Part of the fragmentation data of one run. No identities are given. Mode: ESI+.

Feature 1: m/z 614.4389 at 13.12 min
283.2650 13
311.2947 11
479.3252 9
614.4381 999

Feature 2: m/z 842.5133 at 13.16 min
158.9641 21
226.9520 114
286.9915 592
287.9964 35
305.0042 78
362.9261 41
408.2276 22
430.9141 34
578.5176 22
662.4528 19
840.4950 95
842.5140 999

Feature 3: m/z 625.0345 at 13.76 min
477.9896 44
540.0059 113
558.0170 34
622.0286 999
623.0318 169

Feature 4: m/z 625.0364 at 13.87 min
477.9897 40
540.0064 112
558.0153 34
622.0290 999
623.0323 171

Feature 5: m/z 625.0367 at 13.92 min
477.9886 44
540.0063 121
558.0165 37
622.0287 999
623.0315 177

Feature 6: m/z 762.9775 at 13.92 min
140.0682 999
540.0044 68
582.0321 63
602.0198 124
677.9615 328
678.9712 71
693.9605 65
695.9795 240
705.9877 55
719.9544 68
721.9506 358
722.9537 89
739.9656 213
740.9493 63
741.9734 82

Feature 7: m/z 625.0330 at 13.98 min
477.9894 44
540.0059 116
558.0163 39
622.0286 999
623.0312 169

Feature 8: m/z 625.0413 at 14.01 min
477.9894 39
540.0068 113
558.0168 33
622.0289 999
623.0319 163

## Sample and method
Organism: Homo sapiens
Instrument: maXis
Preparation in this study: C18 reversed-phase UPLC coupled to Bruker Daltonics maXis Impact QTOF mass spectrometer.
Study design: Human fecal samples analysed by untargeted LC-MS metabolomics.
Method: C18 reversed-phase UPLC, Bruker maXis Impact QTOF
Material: feces
Data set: ONR - Human- QTOF
